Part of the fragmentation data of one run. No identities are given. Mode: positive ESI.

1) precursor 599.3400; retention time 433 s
> 33 %: m/z 401.2632
8–33 %: m/z 201.1932, 500.2448, 501.2545, 565.0201, 588.6953
≤ 8 %: m/z 283.2222, 301.1714, 319.3133, 582.6263

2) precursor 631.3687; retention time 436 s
> 33 %: m/z 599.2288
8–33 %: m/z 434.3208, 600.2775
≤ 8 %: m/z 391.2144, 400.2092, 500.2549, 518.3002, 601.3643, 613.3619, 615.2734

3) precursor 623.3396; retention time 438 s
> 33 %: m/z 423.2854, 523.3652, 524.3417, 606.3551
8–33 %: m/z 323.1997, 406.2350, 424.3097, 506.3778, 607.3643
≤ 8 %: m/z 525.3624

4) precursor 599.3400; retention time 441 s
> 33 %: m/z 401.2537, 500.2037
8–33 %: m/z 201.1764, 564.9965, 588.7838
≤ 8 %: m/z 283.1866, 319.3044, 501.2371, 582.5219, 583.3624

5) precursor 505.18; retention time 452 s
> 33 %: m/z 408.3560, 485.2999, 486.2853, 487.1881, 488.2003
8–33 %: m/z 304.2831, 319.3044, 320.3311, 386.2335, 403.3220

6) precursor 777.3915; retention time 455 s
> 33 %: m/z 401.2877, 577.3146, 601.4205, 602.3673
8–33 %: m/z 377.2084, 402.2579, 578.3110, 603.4082, 759.3473
≤ 8 %: m/z 419.2560

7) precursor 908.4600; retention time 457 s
> 33 %: m/z 890.4286, 891.4685
8–33 %: m/z 892.4960
≤ 8 %: m/z 671.2859, 689.2468, 691.3766, 707.2445, 725.3732, 846.5248, 888.4208

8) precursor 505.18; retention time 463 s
> 33 %: m/z 408.3542, 485.2708, 486.3572, 487.3796
8–33 %: m/z 319.3110, 320.2524, 358.1808, 385.3104, 386.2398, 488.2613

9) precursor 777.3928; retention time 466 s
> 33 %: m/z 401.2769, 577.2975, 601.3874
8–33 %: m/z 377.1981, 402.2735, 578.2913, 602.3788, 603.3618, 759.3688
≤ 8 %: m/z 201.1081

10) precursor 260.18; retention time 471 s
> 33 %: m/z 201.0927
8–33 %: m/z 185.0369, 202.1757, 243.1704
≤ 8 %: m/z 84.0489, 147.0816, 149.1762, 186.0881, 241.1532, 242.1976

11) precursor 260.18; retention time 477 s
> 33 %: m/z 201.0956
8–33 %: m/z 185.0222, 202.1765, 243.1485
≤ 8 %: m/z 84.0530, 148.1162, 149.1869, 186.0410, 241.1492, 244.1521

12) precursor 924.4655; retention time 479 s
> 33 %: m/z 906.4210, 907.4570
8–33 %: m/z 908.4440
≤ 8 %: m/z 862.5256, 863.4890, 888.4304, 889.4661, 890.4689, 904.4485, 909.4576

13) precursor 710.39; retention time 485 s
> 33 %: m/z 661.9039, 692.3336, 696.0028
8–33 %: m/z 365.1497, 366.1655, 636.8358, 655.9900, 690.2963, 691.2106, 693.3505

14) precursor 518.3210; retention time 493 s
> 33 %: m/z 200.0979, 319.2934, 484.2907
8–33 %: m/z 201.1415, 318.2140, 400.1834, 401.2684, 485.3220
≤ 8 %: m/z 497.2059, 498.2077

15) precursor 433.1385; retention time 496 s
> 33 %: m/z 129.0737, 157.0751, 204.9844, 223.0169, 415.1741, 416.1895
8–33 %: m/z 234.1187, 270.1477, 413.1427, 414.1281

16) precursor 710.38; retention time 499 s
> 33 %: m/z 655.8879, 661.9313, 692.3743, 693.3832, 695.9615
8–33 %: m/z 365.1421, 366.1779, 636.9897, 690.5520, 691.4695

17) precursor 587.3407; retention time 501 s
> 33 %: m/z 385.2584, 387.2559, 401.2738
8–33 %: m/z 200.1209, 201.1266, 386.3163, 388.3629, 567.3439, 568.2802, 569.2524

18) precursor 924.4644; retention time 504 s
> 33 %: m/z 906.4250, 907.4666
8–33 %: m/z 908.4437
≤ 8 %: m/z 725.1394, 862.4559, 863.5256, 888.4897, 889.4861, 904.5409, 909.5299

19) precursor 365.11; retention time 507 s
> 33 %: m/z 203.1254, 246.9201, 305.1136, 347.1158
8–33 %: m/z 99.0426, 246.3001, 306.1186, 345.1437, 346.1196, 348.1064

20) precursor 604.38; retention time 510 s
> 33 %: m/z 385.2585, 401.2718, 402.2791, 419.2258, 503.4059
8–33 %: m/z 386.2759, 403.2917, 420.2451, 504.3858, 584.3252

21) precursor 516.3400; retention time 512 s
> 33 %: m/z 200.1310, 319.2795, 484.2909
8–33 %: m/z 201.1107, 318.2349, 400.2377, 401.3038, 485.3205
≤ 8 %: m/z 497.3136, 498.3177

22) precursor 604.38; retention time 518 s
> 33 %: m/z 385.2847, 401.2479, 402.2525, 419.2579, 503.3766
8–33 %: m/z 386.2786, 403.2796, 420.2794, 504.3885, 584.2954

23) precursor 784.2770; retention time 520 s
> 33 %: m/z 329.1497, 765.2882, 766.2682
8–33 %: m/z 311.1108, 328.1851, 456.1925, 604.2022, 648.2653, 764.2185, 767.2496

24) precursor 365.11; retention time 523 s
> 33 %: m/z 203.1209, 246.9118, 305.1059, 347.0982
8–33 %: m/z 98.9735, 306.1238, 345.1936, 346.1300, 348.1206
≤ 8 %: m/z 246.2257

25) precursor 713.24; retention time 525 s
> 33 %: m/z 521.2103, 693.3654
8–33 %: m/z 503.2433, 522.2531, 593.2301, 623.2947, 692.4172, 694.3088, 695.2795, 696.2725

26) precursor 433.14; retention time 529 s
> 33 %: m/z 129.0975, 157.0015, 205.0794, 223.0026, 414.3513, 415.2483, 416.1458
8–33 %: m/z 234.2250, 270.1375, 413.2319

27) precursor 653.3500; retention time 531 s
> 33 %: m/z 621.3555, 622.3642
8–33 %: m/z 523.2902, 540.3384, 623.3544, 637.2496
≤ 8 %: m/z 521.3361, 538.3295, 635.3108, 636.3142

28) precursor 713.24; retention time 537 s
> 33 %: m/z 521.2082, 693.3820
8–33 %: m/z 503.2052, 522.2064, 593.2385, 623.2804, 692.3853, 694.4761, 695.3114, 696.2313

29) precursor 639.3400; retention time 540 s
> 33 %: m/z 422.2776, 439.3085, 440.3041, 540.3381, 606.3749
8–33 %: m/z 539.3396, 597.9139, 607.3625, 621.3472, 622.2719

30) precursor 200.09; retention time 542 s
> 33 %: m/z 154.0913, 182.0944
8–33 %: m/z 136.0820, 140.1486, 155.1001
≤ 8 %: m/z 111.1285, 114.0476, 137.1193, 164.0870, 183.0793

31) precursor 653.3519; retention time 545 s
> 33 %: m/z 621.3690, 622.3726
8–33 %: m/z 523.3176, 540.3271, 623.3882, 637.2927
≤ 8 %: m/z 521.2739, 522.3083, 538.3057, 636.4242

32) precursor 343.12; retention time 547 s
> 33 %: m/z 102.0427, 162.0528, 163.1443, 223.0484, 323.1187, 324.2176, 325.1513, 326.1259, 327.1315
8–33 %: m/z 205.0921

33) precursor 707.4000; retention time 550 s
> 33 %: m/z 365.1426, 655.6948, 661.4602, 689.5087
8–33 %: m/z 636.7478, 649.4655, 655.0266, 690.5596, 695.3029
≤ 8 %: m/z 366.2026

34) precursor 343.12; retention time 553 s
> 33 %: m/z 102.1076, 162.0309, 163.0640, 223.0269, 323.0869, 324.2174, 325.1494, 326.1352, 327.2291
8–33 %: m/z 205.0699

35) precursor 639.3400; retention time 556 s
> 33 %: m/z 422.2596, 440.3072, 540.3472, 606.3925
8–33 %: m/z 439.3175, 539.3260, 597.9908, 607.3794, 621.3177, 622.3259

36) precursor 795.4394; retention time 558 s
> 33 %: m/z 777.4386, 778.4333
8–33 %: m/z 385.2809, 409.2094, 419.2750, 595.3413, 611.3113, 695.4249, 775.4813, 776.5811

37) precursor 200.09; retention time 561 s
> 33 %: m/z 154.0796, 182.0865
8–33 %: m/z 136.0889, 140.0539, 155.0751
≤ 8 %: m/z 114.1179, 137.0959, 164.0997, 165.1905, 183.1688

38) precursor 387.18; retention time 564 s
> 33 %: m/z 105.0237, 185.0854, 202.0462, 281.0690, 368.2079
8–33 %: m/z 127.0034, 263.0062, 339.3438, 367.3292, 369.2118

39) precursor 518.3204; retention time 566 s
> 33 %: m/z 200.1076, 318.2271, 319.2707, 400.2260, 485.3026, 502.2426, 503.1754
8–33 %: m/z 201.1216, 329.2196, 401.2373

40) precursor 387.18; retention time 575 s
> 33 %: m/z 105.0505, 185.0795, 202.0270, 281.0479, 368.1565
8–33 %: m/z 126.9827, 263.0618, 339.3661, 367.2430, 369.1295

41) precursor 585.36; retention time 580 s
> 33 %: m/z 385.2648, 501.2794, 521.2297, 566.2270
8–33 %: m/z 200.1129, 386.3141, 387.2257, 401.2432, 502.2691, 567.2621

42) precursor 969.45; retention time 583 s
> 33 %: m/z 933.3503, 951.4448
8–33 %: m/z 401.2700, 601.3975, 934.3518, 950.8347, 952.4165
≤ 8 %: m/z 602.4628, 751.2634, 769.3619

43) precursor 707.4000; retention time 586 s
> 33 %: m/z 365.1459, 655.1163, 655.7506, 661.4714, 689.7833
8–33 %: m/z 636.6818, 695.5682
≤ 8 %: m/z 643.4990, 649.2295, 688.5654

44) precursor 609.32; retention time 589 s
> 33 %: m/z 409.2317, 423.2555, 507.3921, 509.3769, 590.3726, 591.3285, 592.3505, 593.3322
8–33 %: m/z 307.2341, 508.4882

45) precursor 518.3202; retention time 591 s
> 33 %: m/z 200.0998, 318.2021, 319.2606, 400.1732, 401.2316, 485.2897, 502.3914, 503.2385
8–33 %: m/z 201.1136, 329.2598

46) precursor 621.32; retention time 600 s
> 33 %: m/z 423.2729, 523.2756, 606.2732
8–33 %: m/z 323.2295, 401.2200, 406.2493, 409.1930, 419.3041, 519.3906, 540.2666

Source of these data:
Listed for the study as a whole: Streptomyces cattleya RLe1, Streptomyces mobaraensis RLe3, Streptomyces albospinus RLe7, Kitsatospora nipponensis RLe10
Mass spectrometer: Thermo Finnigan LTQ-FT-ICR
Medium: ISP-2 agar
Treatment: co-culture with Coniochaeta sp. FLe4
Data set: Lychnophora Endophytes Coculture 01
